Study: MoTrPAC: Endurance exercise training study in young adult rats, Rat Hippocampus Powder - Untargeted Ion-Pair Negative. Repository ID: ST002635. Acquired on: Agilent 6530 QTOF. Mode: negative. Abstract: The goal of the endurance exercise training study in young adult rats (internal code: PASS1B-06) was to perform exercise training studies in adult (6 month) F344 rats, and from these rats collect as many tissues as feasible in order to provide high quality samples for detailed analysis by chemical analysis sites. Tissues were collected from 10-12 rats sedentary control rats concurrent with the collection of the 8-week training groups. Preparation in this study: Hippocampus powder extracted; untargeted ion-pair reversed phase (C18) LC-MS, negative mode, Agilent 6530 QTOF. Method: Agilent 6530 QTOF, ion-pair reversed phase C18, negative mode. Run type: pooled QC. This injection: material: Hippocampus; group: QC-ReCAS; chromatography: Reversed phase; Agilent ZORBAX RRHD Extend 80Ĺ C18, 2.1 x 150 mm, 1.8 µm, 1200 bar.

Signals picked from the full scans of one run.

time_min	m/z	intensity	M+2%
15.27	362.195	1.0e4	-
15.27	577.424	9.5e3	12
15.27	359.220	7.1e3	-
15.27	444.198	3.9e3	-
15.27	441.224	3.5e3	-
15.28	277.217	3.7e4	3
15.28	452.279	1.0e4	-
15.28	527.408	9.0e3	-
15.28	796.550	7.0e3	28
15.28	857.528	5.8e3	-
15.28	854.553	5.7e3	-
15.28	555.440	4.8e3	-
15.28	947.611	3.9e3	21
15.28	537.256	2.7e3	-
15.30	772.550	4.1e4	12
15.30	227.202	3.1e4	-
15.30	642.299	2.4e4	9
15.30	309.205	4.7e3	-
15.30	480.309	4.7e3	-
15.30	455.411	4.4e3	-
15.30	312.179	4.1e3	-
15.30	477.392	3.6e3	-
15.30	807.511	3.2e3	-
15.30	391.208	2.9e3	-
15.30	143.991	2.6e3	-
15.32	557.321	1.9e5	6
15.32	554.347	1.8e5	6
15.32	1052.653	3.6e4	19
15.32	146.966	2.8e4	-
15.32	722.535	2.6e4	12
15.32	1137.631	1.7e4	20
15.32	636.350	1.6e4	12
15.32	639.324	1.6e4	11
15.32	727.276	1.1e4	9
15.32	1049.678	9.7e3	24
15.32	804.537	4.1e3	-
15.32	724.302	3.9e3	-
15.33	812.254	1.8e4	10
15.33	897.231	1.4e4	10
15.33	982.209	9.0e3	14
15.33	721.327	3.4e3	-
15.33	1134.656	3.1e3	25
15.33	619.319	2.6e3	-
15.35	1067.186	6.6e3	12
15.35	1152.163	6.3e3	13
15.35	550.335	3.8e3	21
15.35	281.248	2.7e3	-
15.37	572.318	3.0e3	-
15.38	563.272	3.3e3	-
15.38	973.625	2.8e3	-
15.40	478.294	1.0e4	-
15.40	1078.667	5.6e3	21
15.40	1163.646	3.5e3	23
15.40	662.366	3.3e3	-
15.40	729.383	3.1e3	-
15.42	583.336	4.2e4	8
15.42	580.362	3.2e4	10
15.42	748.549	2.8e4	11
15.42	830.553	4.3e3	-
15.42	753.292	4.3e3	-
15.42	833.527	4.2e3	19
15.42	665.340	3.8e3	-
15.42	859.543	2.5e3	-
15.43	253.217	1.6e5	2
15.43	529.424	3.0e4	7
15.43	507.442	2.8e4	8
15.43	774.565	1.6e4	19
15.43	338.195	1.4e4	-
15.43	335.220	1.3e4	-
15.43	611.427	8.0e3	-
15.43	838.269	6.6e3	-
15.43	668.315	6.3e3	-
15.43	923.246	5.1e3	-
15.43	614.401	4.3e3	-
15.43	502.202	3.7e3	-
15.43	805.629	3.5e3	-
15.43	1093.202	3.0e3	-
15.45	822.568	1.0e4	-
15.45	420.199	6.3e3	-
15.45	417.223	5.6e3	-
15.45	1008.224	4.5e3	14
15.45	423.173	2.7e3	-
15.45	685.442	2.6e3	-
15.47	327.233	3.7e4	5
15.47	603.439	1.7e4	9
15.47	412.210	1.4e4	-
15.47	677.455	1.1e4	-
15.47	848.580	7.0e3	-
15.47	409.236	7.0e3	-
15.47	688.416	3.6e3	-
15.47	655.472	3.5e3	-
15.47	1178.178	2.6e3	-
15.48	494.212	2.7e3	-
15.50	599.320	4.7e4	8
15.50	684.298	1.1e4	11
15.50	854.254	4.4e3	-
15.50	1109.185	3.0e3	-
15.50	939.229	2.7e3	-
15.50	681.325	2.6e3	-
15.52	769.276	4.6e3	-
15.53	436.283	8.4e3	-
15.55	579.439	7.1e3	-
15.55	737.487	5.4e3	-
15.55	653.455	4.4e3	-
15.55	521.261	3.5e3	-
15.57	303.233	5.7e4	4
15.57	473.283	4.1e4	7
15.57	388.210	1.9e4	-
15.57	629.455	1.7e4	18
15.57	385.237	1.1e4	-
15.57	470.213	5.2e3	-
15.57	824.585	4.7e3	-
15.57	467.240	4.5e3	-
15.57	798.564	4.3e3	-
15.57	714.433	3.8e3	-
15.57	608.477	3.7e3	-
15.57	558.262	2.7e3	-
15.58	524.300	9.1e3	-
15.58	609.276	2.6e3	-
15.62	605.455	1.8e4	-
15.62	555.439	2.9e3	-
15.62	690.431	2.7e3	-
15.63	595.319	7.5e3	14
15.63	774.565	4.9e3	24
15.63	462.299	4.7e3	-
15.63	687.458	3.6e3	-
15.63	800.580	3.0e3	-
15.65	279.234	4.7e5	2
15.65	581.456	1.3e5	10
15.65	559.473	9.4e4	10
15.65	364.211	3.7e4	4
15.65	361.236	3.3e4	4
15.65	663.458	2.9e4	11
15.65	666.433	1.7e4	15
15.65	446.214	1.3e4	-
15.65	443.240	8.9e3	9
15.65	571.337	6.8e3	13
15.65	788.584	6.5e3	-
15.65	745.461	5.6e3	21
15.65	528.218	5.2e3	-
15.65	525.243	3.9e3	-
15.65	907.675	3.3e3	17
15.65	1047.684	2.5e3	-
15.67	883.677	2.3e4	18
15.67	965.680	8.3e3	21
15.67	748.436	7.4e3	19
15.67	449.188	5.4e3	-
15.67	568.362	5.3e3	-
15.67	461.144	4.3e3	37
15.67	531.191	3.7e3	-
15.67	833.415	3.2e3	-
15.67	968.659	2.9e3	-
15.67	609.524	2.7e3	-
15.67	830.442	2.5e3	-
15.68	473.305	1.7e4	-
15.68	751.411	2.8e3	21
15.72	713.474	3.0e3	-
15.72	933.693	2.6e3	-
15.73	329.249	2.9e4	4
15.73	631.471	1.9e4	13
15.73	621.335	7.5e3	15
15.73	411.252	4.5e3	-
15.73	716.448	3.5e3	-
15.75	414.226	9.0e3	-
15.75	681.486	3.1e3	-
15.77	802.596	5.5e3	20
15.78	267.233	6.3e3	-
15.78	543.342	3.6e3	-
15.78	569.456	3.1e3	-
15.78	547.472	2.9e3	-
15.82	741.809	3.7e3	-
15.83	911.764	5.2e3	-
15.86	1081.719	5.5e3	-
15.86	569.359	3.1e3	-
15.88	996.741	5.8e3	-
15.88	826.787	5.0e3	-
15.90	305.249	7.1e3	-
15.90	1166.696	5.3e3	15
15.90	387.252	2.9e3	-
15.90	390.227	2.8e3	-
15.91	656.832	2.9e3	-
15.93	735.244	4.5e3	-
15.93	905.198	3.4e3	-
15.93	990.174	2.7e3	-
15.95	480.310	2.5e4	7
15.95	565.288	8.7e3	-
15.95	650.265	4.6e3	-
15.95	820.220	3.3e3	-
15.96	415.306	3.2e3	-
15.96	562.313	2.8e3	-
15.98	670.330	2.9e4	9
15.98	840.285	2.0e4	11
15.98	755.307	1.6e4	9
15.98	925.262	1.4e4	-
15.98	1003.671	5.2e3	25
15.98	1011.244	4.0e3	-
15.98	828.612	3.8e3	21
15.98	59.015	3.8e3	-
15.98	1088.650	3.2e3	24
16.00	585.353	2.0e5	7
